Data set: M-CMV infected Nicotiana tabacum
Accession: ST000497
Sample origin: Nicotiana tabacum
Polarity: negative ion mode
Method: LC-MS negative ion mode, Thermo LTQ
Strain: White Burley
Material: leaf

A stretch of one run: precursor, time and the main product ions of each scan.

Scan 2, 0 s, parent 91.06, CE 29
BEGIN PEAKS
90.76 -> 999
88.90 -> 5
END PEAKS

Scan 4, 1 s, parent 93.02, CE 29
BEGIN PEAKS
92.81 -> 999
60.92 -> 3
73.89 -> 1
END PEAKS

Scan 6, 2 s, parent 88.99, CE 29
BEGIN PEAKS
88.74 -> 999
87.83 -> 62
END PEAKS

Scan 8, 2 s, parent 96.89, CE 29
BEGIN PEAKS
96.59 -> 999
52.72 -> 35
54.97 -> 1
END PEAKS

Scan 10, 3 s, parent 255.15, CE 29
BEGIN PEAKS
255.29 -> 999
237.28 -> 367
211.32 -> 236
193.05 -> 111
212.06 -> 68
235.67 -> 63
227.82 -> 49
233.27 -> 43
215.03 -> 41
209.14 -> 35
229.36 -> 35
237.96 -> 34
191.17 -> 33
99.80 -> 31
170.81 -> 25
129.09 -> 21
160.71 -> 21
END PEAKS

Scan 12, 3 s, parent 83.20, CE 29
BEGIN PEAKS
82.78 -> 999
END PEAKS

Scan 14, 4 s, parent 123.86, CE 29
BEGIN PEAKS
61.60 -> 999
79.73 -> 789
123.86 -> 717
79.09 -> 288
104.76 -> 94
91.80 -> 62
59.82 -> 46
103.77 -> 41
80.83 -> 25
107.92 -> 18
58.90 -> 18
89.00 -> 16
95.92 -> 14
121.10 -> 12
END PEAKS

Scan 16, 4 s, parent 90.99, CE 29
BEGIN PEAKS
90.78 -> 999
70.95 -> 1
END PEAKS

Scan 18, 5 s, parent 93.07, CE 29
BEGIN PEAKS
92.79 -> 999
60.90 -> 2
58.91 -> 1
73.93 -> 1
END PEAKS

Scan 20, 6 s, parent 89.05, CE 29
BEGIN PEAKS
88.74 -> 999
87.79 -> 60
END PEAKS

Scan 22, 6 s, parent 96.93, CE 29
BEGIN PEAKS
96.69 -> 999
52.70 -> 30
53.91 -> 1
END PEAKS

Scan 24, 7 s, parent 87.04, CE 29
BEGIN PEAKS
86.82 -> 999
85.96 -> 74
END PEAKS

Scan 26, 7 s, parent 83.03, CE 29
BEGIN PEAKS
82.65 -> 999
82.00 -> 24
END PEAKS

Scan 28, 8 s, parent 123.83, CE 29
BEGIN PEAKS
61.72 -> 999
79.62 -> 910
123.87 -> 735
104.59 -> 140
59.96 -> 86
105.24 -> 45
70.00 -> 24
107.56 -> 20
105.96 -> 17
END PEAKS

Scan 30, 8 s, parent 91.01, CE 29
BEGIN PEAKS
90.76 -> 999
59.07 -> 1
END PEAKS

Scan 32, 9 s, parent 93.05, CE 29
BEGIN PEAKS
92.77 -> 999
73.02 -> 1
END PEAKS

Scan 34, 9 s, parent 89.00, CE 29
BEGIN PEAKS
88.78 -> 999
88.06 -> 110
END PEAKS

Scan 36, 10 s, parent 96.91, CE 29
BEGIN PEAKS
96.71 -> 999
52.75 -> 51
END PEAKS

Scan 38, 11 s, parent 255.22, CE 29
BEGIN PEAKS
255.08 -> 999
237.00 -> 504
211.02 -> 238
238.21 -> 88
245.43 -> 68
209.16 -> 48
210.08 -> 48
244.67 -> 42
227.86 -> 37
140.67 -> 32
128.86 -> 28
112.99 -> 24
100.64 -> 21
191.03 -> 18
241.09 -> 16
222.21 -> 13
END PEAKS

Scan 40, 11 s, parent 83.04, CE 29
BEGIN PEAKS
82.71 -> 999
END PEAKS

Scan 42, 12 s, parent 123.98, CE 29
BEGIN PEAKS
61.75 -> 999
123.78 -> 771
79.73 -> 417
79.05 -> 303
91.76 -> 71
103.82 -> 70
104.93 -> 65
59.90 -> 42
87.94 -> 29
105.79 -> 29
96.75 -> 23
96.04 -> 22
107.67 -> 21
94.80 -> 19
70.74 -> 14
58.83 -> 12
END PEAKS

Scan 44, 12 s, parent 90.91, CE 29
BEGIN PEAKS
90.69 -> 999
88.88 -> 5
72.00 -> 1
END PEAKS

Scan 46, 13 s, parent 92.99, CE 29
BEGIN PEAKS
92.81 -> 999
91.78 -> 46
END PEAKS

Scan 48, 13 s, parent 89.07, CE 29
BEGIN PEAKS
88.72 -> 999
70.89 -> 4
END PEAKS

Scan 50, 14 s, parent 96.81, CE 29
BEGIN PEAKS
96.72 -> 999
52.74 -> 37
END PEAKS

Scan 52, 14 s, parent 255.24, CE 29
BEGIN PEAKS
255.16 -> 999
236.97 -> 557
211.01 -> 170
211.94 -> 103
112.83 -> 77
214.27 -> 76
191.99 -> 61
116.80 -> 58
129.14 -> 53
234.52 -> 48
166.90 -> 47
209.00 -> 42
151.23 -> 42
127.01 -> 38
212.94 -> 32
237.93 -> 26
155.01 -> 24
169.97 -> 22
87.85 -> 22
231.96 -> 19
END PEAKS

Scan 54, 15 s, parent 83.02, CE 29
BEGIN PEAKS
82.68 -> 999
END PEAKS

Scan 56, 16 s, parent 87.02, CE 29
BEGIN PEAKS
86.68 -> 999
85.84 -> 72
END PEAKS

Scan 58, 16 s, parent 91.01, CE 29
BEGIN PEAKS
90.83 -> 999
70.90 -> 2
71.88 -> 1
END PEAKS

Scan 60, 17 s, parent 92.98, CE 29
BEGIN PEAKS
92.80 -> 999
61.05 -> 1
END PEAKS

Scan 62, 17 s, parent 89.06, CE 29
BEGIN PEAKS
88.74 -> 999
88.07 -> 93
END PEAKS

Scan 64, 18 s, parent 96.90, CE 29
BEGIN PEAKS
96.66 -> 999
52.73 -> 39
78.93 -> 1
END PEAKS

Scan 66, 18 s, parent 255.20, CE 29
BEGIN PEAKS
255.17 -> 999
237.22 -> 471
241.95 -> 332
236.17 -> 282
245.09 -> 259
210.95 -> 203
186.86 -> 122
129.06 -> 101
251.92 -> 92
235.37 -> 82
238.68 -> 75
208.22 -> 55
226.03 -> 52
234.40 -> 46
232.01 -> 39
167.17 -> 36
177.13 -> 35
226.79 -> 32
247.05 -> 29
180.30 -> 29
END PEAKS

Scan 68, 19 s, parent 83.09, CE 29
BEGIN PEAKS
82.70 -> 999
END PEAKS

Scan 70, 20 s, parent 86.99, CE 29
BEGIN PEAKS
86.87 -> 999
85.83 -> 95
END PEAKS

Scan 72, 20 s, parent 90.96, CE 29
BEGIN PEAKS
90.81 -> 999
72.01 -> 1
73.08 -> 1
END PEAKS

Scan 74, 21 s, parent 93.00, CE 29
BEGIN PEAKS
92.73 -> 999
72.95 -> 2
END PEAKS

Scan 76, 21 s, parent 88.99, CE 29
BEGIN PEAKS
88.71 -> 999
87.75 -> 70
END PEAKS

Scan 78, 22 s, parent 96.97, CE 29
BEGIN PEAKS
96.66 -> 999
52.74 -> 22
END PEAKS

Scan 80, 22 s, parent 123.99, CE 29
BEGIN PEAKS
61.74 -> 999
123.73 -> 678
79.73 -> 595
78.91 -> 142
104.86 -> 110
120.85 -> 79
59.78 -> 45
92.67 -> 34
81.02 -> 19
105.82 -> 18
96.91 -> 14
91.92 -> 14
94.76 -> 13
108.04 -> 13
76.60 -> 11
103.84 -> 10
END PEAKS

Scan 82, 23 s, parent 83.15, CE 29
BEGIN PEAKS
82.74 -> 999
END PEAKS

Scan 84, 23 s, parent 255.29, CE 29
BEGIN PEAKS
236.90 -> 999
255.31 -> 994
227.14 -> 199
96.88 -> 188
170.08 -> 137
165.94 -> 111
211.07 -> 88
213.14 -> 79
230.79 -> 77
124.72 -> 55
228.08 -> 53
238.12 -> 49
207.70 -> 42
234.49 -> 37
110.94 -> 37
240.99 -> 31
84.94 -> 31
END PEAKS

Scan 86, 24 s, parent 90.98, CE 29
BEGIN PEAKS
90.75 -> 999
72.05 -> 1
END PEAKS

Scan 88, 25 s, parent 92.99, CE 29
BEGIN PEAKS
92.77 -> 999
74.02 -> 1
73.06 -> 1
END PEAKS

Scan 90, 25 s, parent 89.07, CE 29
BEGIN PEAKS
88.79 -> 999
87.76 -> 54
END PEAKS

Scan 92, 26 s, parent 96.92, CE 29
BEGIN PEAKS
96.78 -> 999
52.76 -> 36
END PEAKS

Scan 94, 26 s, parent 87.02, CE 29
BEGIN PEAKS
86.73 -> 999
85.90 -> 63
END PEAKS

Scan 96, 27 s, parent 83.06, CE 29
BEGIN PEAKS
82.80 -> 999
END PEAKS

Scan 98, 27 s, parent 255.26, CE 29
BEGIN PEAKS
255.21 -> 999
237.33 -> 267
194.09 -> 89
225.29 -> 61
118.83 -> 47
240.97 -> 44
180.14 -> 37
234.48 -> 33
153.19 -> 25
246.87 -> 25
197.10 -> 24
223.03 -> 22
211.18 -> 19
236.35 -> 19
209.12 -> 17
END PEAKS

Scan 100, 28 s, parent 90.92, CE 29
BEGIN PEAKS
90.83 -> 999
90.21 -> 258
END PEAKS

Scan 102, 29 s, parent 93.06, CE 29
BEGIN PEAKS
92.68 -> 999
59.94 -> 1
END PEAKS
